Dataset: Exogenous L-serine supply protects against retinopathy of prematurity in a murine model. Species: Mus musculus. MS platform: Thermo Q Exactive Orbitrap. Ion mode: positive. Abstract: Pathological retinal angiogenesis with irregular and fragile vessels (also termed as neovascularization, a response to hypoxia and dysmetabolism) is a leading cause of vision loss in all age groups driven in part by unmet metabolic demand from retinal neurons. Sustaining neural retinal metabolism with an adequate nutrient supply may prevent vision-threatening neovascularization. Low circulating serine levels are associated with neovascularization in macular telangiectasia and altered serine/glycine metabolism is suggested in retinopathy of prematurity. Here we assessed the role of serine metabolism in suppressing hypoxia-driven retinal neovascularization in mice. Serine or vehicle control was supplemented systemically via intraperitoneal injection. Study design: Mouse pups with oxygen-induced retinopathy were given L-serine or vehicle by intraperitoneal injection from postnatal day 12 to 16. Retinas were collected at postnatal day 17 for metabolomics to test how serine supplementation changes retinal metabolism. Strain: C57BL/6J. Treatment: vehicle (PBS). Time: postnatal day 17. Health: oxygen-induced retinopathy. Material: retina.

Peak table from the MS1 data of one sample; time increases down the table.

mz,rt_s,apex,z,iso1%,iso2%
148.0864,337,3.7e4,-,-,-
139.0863,337,3.3e4,-,-,-
150.0657,337,3.0e4,-,-,-
195.0868,337,2.6e4,-,-,-
111.0666,337,2.5e4,-,-,-
136.0753,338,3.4e4,-,-,-
239.1744,339,6.0e4,1,16,-
249.0894,339,3.5e4,-,-,-
233.1487,339,2.3e4,-,-,-
372.9630,341,6.8e4,-,-,-
374.9612,341,2.6e4,-,-,-
224.0908,341,2.4e4,-,-,-
150.0336,342,8.2e4,-,-,-
190.9991,345,9.8e4,-,-,-
192.0471,345,7.4e4,-,-,-
162.0214,345,3.9e4,-,-,-
368.9113,345,2.3e4,-,-,-
427.9428,345,2.3e4,-,-,-
148.0963,346,2.1e5,1,7,-
76.0398,346,8.8e4,-,-,-
279.1329,346,2.9e4,-,-,-
150.0578,346,2.4e4,-,-,-
405.9606,346,2.2e4,-,-,-
174.0214,347,2.4e5,-,-,-
100.0218,347,1.7e5,-,-,-
76.0220,347,8.4e4,-,-,-
192.0448,347,7.0e4,-,-,-
102.0551,347,4.7e4,-,-,-
151.9580,347,3.6e4,-,-,-
243.9741,347,2.4e4,-,-,-
224.9567,347,2.4e4,-,-,-
145.0426,347,2.4e4,-,-,-
213.0296,348,1.2e5,-,-,-
183.1009,348,3.4e4,-,-,-
384.9300,348,3.1e4,-,-,-
239.0004,348,2.2e4,-,-,-
808.5815,350,3.2e4,-,-,-
125.0901,350,2.9e4,-,-,-
340.9910,350,2.8e4,-,-,-
205.1257,351,2.3e4,-,-,-
219.0790,352,5.7e4,-,-,-
115.1230,352,3.0e4,-,-,-
145.9787,352,2.8e4,-,-,-
574.1040,354,3.4e4,-,-,-
274.0906,354,3.4e4,-,-,-
250.0848,354,3.2e4,-,-,-
187.1256,354,2.2e4,-,-,-
204.1223,355,1.4e5,-,-,-
136.0319,355,1.4e5,-,-,-
151.0609,355,9.2e4,-,-,-
269.0241,355,7.6e4,-,-,-
414.1236,355,4.6e4,-,-,-
628.9295,355,3.8e4,-,-,-
73.0281,355,3.7e4,-,-,-
100.6276,355,3.6e4,-,-,-
133.9711,355,3.5e4,-,-,-
246.0974,355,3.4e4,-,-,-
95.0857,355,3.3e4,-,-,-
235.0116,355,3.0e4,-,-,-
134.0809,355,2.9e4,-,-,-
135.0301,356,1.8e5,-,-,-
85.0288,356,7.4e4,-,-,-
269.3185,356,6.0e4,-,-,-
122.0963,356,5.0e4,-,-,-
160.0422,356,4.5e4,-,-,-
574.1186,356,4.3e4,-,-,-
112.0869,357,9.9e4,-,-,-
147.9832,357,8.5e4,-,-,-
170.0919,357,6.4e4,-,-,-
154.0970,357,5.9e4,-,-,-
266.8952,357,5.8e4,-,-,-
105.9535,357,5.8e4,-,-,-
180.0874,357,4.8e4,-,-,-
82.9541,357,2.9e4,-,-,-
179.1030,357,2.9e4,-,-,-
190.0567,357,2.6e4,-,-,-
140.1066,357,2.2e4,-,-,-
221.7840,359,3.9e4,-,-,-
418.0465,359,3.6e4,-,-,-
78.3127,359,3.4e4,-,-,-
78.3429,359,3.3e4,-,-,-
88.0377,359,2.9e4,-,-,-
88.8579,359,2.6e4,-,-,-
82.1300,359,2.6e4,-,-,-
78.3423,359,2.6e4,-,-,-
67.3110,359,2.5e4,-,-,-
84.5389,360,8.2e4,-,-,-
346.0800,360,5.8e4,-,-,-
88.4422,360,5.3e4,-,-,-
69.8803,360,5.0e4,-,-,-
462.0683,360,4.4e4,-,-,-
88.0071,360,3.5e4,-,-,-
312.1289,360,3.5e4,-,-,-
144.9506,360,2.9e4,-,-,-
100.5837,360,2.9e4,-,-,-
158.1171,360,2.5e4,-,-,-
95.1602,360,2.5e4,-,-,-
132.9645,360,2.2e4,-,-,-
178.0711,361,1.3e5,-,-,-
246.2407,361,8.1e4,-,-,-
